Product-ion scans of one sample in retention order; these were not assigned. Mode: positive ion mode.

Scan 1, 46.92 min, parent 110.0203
peak_list = [(69.0453, 6), (72.9376, 4), (77.9992, 54), (87.0044, 100), (96.0096, 4), (110.0201, 4)]

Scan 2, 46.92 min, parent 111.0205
peak_list = [(56.9654, 5), (78.9994, 14), (88.0046, 100), (97.0098, 21)]

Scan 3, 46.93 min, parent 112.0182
peak_list = [(69.0452, 6), (79.9971, 12), (88.0045, 6), (89.0023, 100), (95.0243, 18), (98.0075, 22), (112.0180, 6)]

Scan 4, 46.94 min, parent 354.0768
peak_list = [(62.9824, 18), (72.0812, 4), (104.0086, 11), (104.9925, 23), (132.9871, 82), (144.0396, 5), (146.0186, 12), (172.0344, 8), (216.0240, 13), (226.0687, 9), (244.0786, 41), (336.0653, 23), (354.0761, 100)]

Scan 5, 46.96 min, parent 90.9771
peak_list = [(59.0862, 7), (61.9622, 7), (65.0391, 14), (73.0846, 100), (79.0856, 7)]

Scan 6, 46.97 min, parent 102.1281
peak_list = [(56.9654, 100), (61.0078, 8), (70.0131, 39), (79.0183, 57), (88.0235, 8), (102.1280, 20)]

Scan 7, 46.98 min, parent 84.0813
peak_list = [(55.0549, 2), (56.0502, 23), (57.0534, 1), (67.0548, 2), (84.0812, 100)]

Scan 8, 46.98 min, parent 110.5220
peak_list = [(56.9654, 4), (69.0453, 5), (77.9992, 34), (78.9994, 15), (87.0044, 63), (88.0046, 100), (97.0098, 19)]

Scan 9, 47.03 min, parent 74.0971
peak_list = [(56.0502, 40), (57.0341, 16), (57.0454, 4), (74.0969, 100)]

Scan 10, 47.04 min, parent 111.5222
peak_list = [(56.9655, 7), (69.0453, 6), (78.9995, 15), (79.9971, 7), (88.0046, 100), (89.0023, 54), (95.0243, 11), (97.0098, 21), (98.0074, 11)]

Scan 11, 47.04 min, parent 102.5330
peak_list = [(56.9654, 100), (59.0610, 8), (70.0131, 38), (79.0183, 34), (88.0235, 5)]

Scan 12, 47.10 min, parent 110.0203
peak_list = [(69.0453, 5), (77.9992, 57), (87.0044, 100), (96.0095, 5)]

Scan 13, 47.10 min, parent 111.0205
peak_list = [(78.9994, 14), (88.0046, 100), (97.0098, 22), (111.0204, 4)]

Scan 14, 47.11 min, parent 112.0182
peak_list = [(69.0453, 5), (79.9970, 13), (88.0046, 5), (89.0023, 100), (95.0243, 19), (98.0075, 23), (112.0182, 6)]

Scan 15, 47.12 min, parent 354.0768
peak_list = [(62.9824, 15), (70.0826, 8), (104.0082, 11), (104.9923, 23), (132.9871, 91), (146.0184, 11), (172.0345, 6), (216.0242, 13), (226.0686, 8), (244.0784, 33), (336.0648, 25), (354.0760, 100)]

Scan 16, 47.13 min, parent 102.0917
peak_list = [(56.9655, 100), (61.0079, 9), (70.0131, 38), (74.0969, 4), (79.0183, 48), (88.0235, 7), (102.0918, 9)]

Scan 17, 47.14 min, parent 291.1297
peak_list = [(56.9653, 1), (62.9824, 1), (64.9779, 1), (121.9919, 1), (126.8400, 1), (183.0355, 2), (256.8708, 1), (259.1107, 1), (261.0825, 5), (262.0884, 2), (291.1287, 100)]

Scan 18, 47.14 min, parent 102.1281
peak_list = [(56.9655, 100), (61.0079, 7), (70.0131, 40), (79.0183, 46), (88.0234, 8), (102.1279, 22)]

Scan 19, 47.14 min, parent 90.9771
peak_list = [(59.9572, 10), (65.0391, 21), (73.0847, 100)]

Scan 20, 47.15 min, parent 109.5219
peak_list = [(69.0453, 5), (77.9992, 51), (87.0044, 100), (96.0096, 5)]

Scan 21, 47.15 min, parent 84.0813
peak_list = [(55.0549, 2), (56.0502, 23), (57.0535, 1), (67.0548, 2), (84.0812, 100)]

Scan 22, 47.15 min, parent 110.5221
peak_list = [(56.9654, 5), (69.0452, 6), (77.9992, 35), (78.9994, 13), (79.0183, 5), (87.0044, 63), (88.0046, 100), (97.0098, 22)]

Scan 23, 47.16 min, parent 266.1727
peak_list = [(56.9655, 18), (64.9779, 4), (81.8724, 3), (102.0366, 3), (114.0660, 3), (136.0609, 4), (197.9624, 4), (243.0900, 5), (266.1711, 100)]

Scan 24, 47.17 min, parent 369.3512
peak_list = [(67.0548, 24), (69.0704, 24), (81.0703, 61), (83.0858, 27), (93.0702, 21), (95.0858, 47), (105.0700, 25), (107.0857, 24), (109.1013, 44), (119.0856, 21), (123.1170, 18), (135.1163, 29), (147.1164, 55), (149.1319, 20), (161.1322, 44), (175.1476, 18), (301.2115, 19), (369.3492, 100)]

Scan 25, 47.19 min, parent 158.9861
peak_list = [(56.9654, 7), (58.9611, 28), (76.9334, 51), (90.9770, 34), (94.9438, 15), (97.9916, 38), (115.0471, 7), (116.0019, 26), (117.9596, 100), (117.9973, 5), (118.9673, 4), (134.0124, 7), (135.9699, 13), (136.0081, 9), (139.0176, 6), (158.9860, 10)]

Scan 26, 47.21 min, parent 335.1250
peak_list = [(56.9653, 6), (64.9778, 21), (97.9933, 5), (164.1266, 5), (183.9296, 7), (204.0563, 6), (209.0809, 5), (216.9232, 6), (235.2620, 5), (266.8986, 19), (275.8940, 5), (300.6823, 5), (335.1233, 100)]

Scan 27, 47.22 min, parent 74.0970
peak_list = [(56.0502, 43), (57.0341, 18), (57.0454, 5), (74.0969, 100)]

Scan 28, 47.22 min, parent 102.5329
peak_list = [(56.9655, 100), (59.0609, 6), (61.0079, 6), (70.0131, 31), (74.0967, 7), (79.0184, 42)]

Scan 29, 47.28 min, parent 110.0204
peak_list = [(69.0453, 6), (72.9377, 5), (77.9992, 58), (87.0044, 100), (96.0095, 5)]

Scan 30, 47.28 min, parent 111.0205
peak_list = [(78.9993, 15), (88.0046, 100), (97.0098, 19)]

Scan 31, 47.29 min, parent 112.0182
peak_list = [(69.0453, 7), (79.9970, 11), (88.0046, 6), (89.0023, 100), (95.0243, 18), (98.0076, 22), (112.0181, 5)]

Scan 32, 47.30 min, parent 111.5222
peak_list = [(56.9654, 6), (78.9993, 16), (79.9970, 7), (88.0046, 100), (89.0023, 54), (95.0242, 11), (97.0098, 19), (98.0076, 12)]

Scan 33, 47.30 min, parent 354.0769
peak_list = [(62.9824, 14), (64.9779, 5), (104.0084, 9), (104.9925, 22), (132.9871, 84), (146.0186, 9), (172.0344, 6), (216.0239, 13), (226.0679, 11), (244.0786, 34), (336.0652, 20), (354.0763, 100)]

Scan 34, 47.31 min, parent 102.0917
peak_list = [(56.9655, 100), (61.0079, 8), (70.0131, 40), (79.0183, 51), (88.0236, 8), (102.0914, 6)]

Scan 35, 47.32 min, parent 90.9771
peak_list = [(64.9409, 6), (65.0391, 13), (73.0846, 100)]

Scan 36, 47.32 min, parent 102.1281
peak_list = [(56.9654, 100), (61.0079, 8), (70.0131, 38), (79.0183, 41), (88.0235, 7), (102.1280, 16)]

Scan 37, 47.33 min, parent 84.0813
peak_list = [(55.0549, 2), (56.0501, 24), (57.0534, 1), (67.0548, 1), (84.0811, 100)]

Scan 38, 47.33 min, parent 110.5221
peak_list = [(69.0453, 4), (77.9992, 31), (78.9993, 12), (87.0044, 61), (88.0045, 100), (97.0098, 18)]

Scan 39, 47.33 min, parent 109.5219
peak_list = [(69.0453, 5), (72.9375, 4), (77.9992, 55), (87.0044, 100), (96.0095, 6)]

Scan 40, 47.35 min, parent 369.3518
peak_list = [(67.0547, 22), (69.0703, 20), (81.0703, 43), (83.0859, 20), (93.0702, 24), (95.0858, 55), (105.0701, 19), (107.0857, 23), (109.1012, 37), (119.0855, 24), (133.1012, 16), (135.1167, 24), (147.1167, 48), (149.1327, 22), (161.1324, 40), (175.1480, 21), (301.2114, 19), (369.3494, 100)]

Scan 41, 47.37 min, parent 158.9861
peak_list = [(56.9655, 7), (58.9611, 27), (72.0812, 5), (76.9334, 58), (90.9769, 37), (94.9439, 13), (97.9916, 36), (115.0469, 8), (116.0019, 28), (117.9595, 100), (117.9976, 7), (118.9672, 5), (134.0126, 8), (135.9700, 12), (136.0079, 8), (139.0181, 6), (158.9860, 13)]

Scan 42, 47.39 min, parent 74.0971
peak_list = [(56.0502, 43), (57.0342, 17), (57.0454, 4), (74.0969, 100)]

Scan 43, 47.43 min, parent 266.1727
peak_list = [(56.9654, 5), (71.0730, 6), (104.1071, 3), (134.0320, 3), (136.0614, 2), (137.0601, 3), (181.0537, 2), (199.0648, 2), (243.0517, 5), (243.0913, 4), (266.1714, 100)]

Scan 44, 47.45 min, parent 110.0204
peak_list = [(69.0453, 6), (77.9992, 54), (87.0044, 100)]

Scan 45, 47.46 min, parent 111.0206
peak_list = [(56.9655, 6), (78.9993, 15), (79.0183, 4), (88.0046, 100), (97.0098, 21)]

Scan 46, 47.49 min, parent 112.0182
peak_list = [(69.0453, 8), (79.9970, 12), (88.0045, 6), (89.0023, 100), (95.0243, 19), (98.0075, 21), (112.0179, 5)]

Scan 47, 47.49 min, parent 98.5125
peak_list = [(55.0548, 5), (56.0502, 19), (56.9655, 100), (57.0454, 15), (58.0293, 8), (58.0657, 5), (70.0656, 16), (71.0610, 5), (81.0453, 14), (82.0657, 13)]

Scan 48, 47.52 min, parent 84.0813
peak_list = [(55.0549, 1), (56.0502, 22), (57.0535, 1), (67.0548, 2), (84.0812, 100)]

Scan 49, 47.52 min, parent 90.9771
peak_list = [(65.0390, 12), (73.0846, 100), (79.9877, 8)]

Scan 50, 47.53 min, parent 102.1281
peak_list = [(56.9654, 100), (61.0079, 11), (70.0131, 43), (79.0183, 51), (88.0235, 6), (102.1280, 21)]

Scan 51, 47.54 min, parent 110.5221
peak_list = [(69.0452, 4), (77.9992, 31), (78.9993, 15), (87.0044, 60), (88.0046, 100), (97.0098, 19)]

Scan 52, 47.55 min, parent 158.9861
peak_list = [(56.9655, 7), (58.9611, 28), (76.9334, 56), (90.9770, 37), (94.9438, 13), (97.9916, 35), (115.0467, 8), (116.0019, 25), (117.9596, 100), (117.9975, 8), (134.0123, 10), (135.9704, 13), (136.0079, 8), (139.0179, 5), (158.9860, 12)]

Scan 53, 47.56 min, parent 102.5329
peak_list = [(56.9655, 100), (59.0609, 8), (70.0131, 27), (79.0183, 31), (88.0237, 6)]

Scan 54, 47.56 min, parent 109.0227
peak_list = [(56.9653, 9), (65.9928, 9), (67.0548, 18), (68.0501, 6), (71.9407, 6), (74.9980, 15), (77.0016, 55), (81.0704, 8), (82.0654, 25), (86.0067, 100), (89.0085, 15), (98.0137, 31), (109.0226, 7)]

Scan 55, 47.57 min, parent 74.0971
peak_list = [(56.0501, 44), (57.0341, 18), (57.0454, 4), (74.0969, 100)]

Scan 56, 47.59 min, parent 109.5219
peak_list = [(69.0454, 4), (72.9375, 4), (77.9992, 52), (87.0044, 100)]

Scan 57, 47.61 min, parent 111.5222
peak_list = [(56.9655, 7), (70.0369, 5), (78.9994, 17), (79.9971, 5), (88.0046, 100), (89.0023, 55), (95.0243, 11), (97.0098, 25), (98.0076, 12)]

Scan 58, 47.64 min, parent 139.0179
peak_list = [(56.9654, 100), (97.9917, 14), (121.0395, 12)]

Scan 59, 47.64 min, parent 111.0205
peak_list = [(78.9993, 17), (88.0045, 100), (97.0097, 18)]

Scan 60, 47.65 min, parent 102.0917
peak_list = [(56.9654, 100), (61.0079, 10), (70.0131, 40), (79.0183, 49), (88.0235, 9), (102.0914, 8)]

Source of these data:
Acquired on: Q Exactive Plus
This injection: run type: blank
Project: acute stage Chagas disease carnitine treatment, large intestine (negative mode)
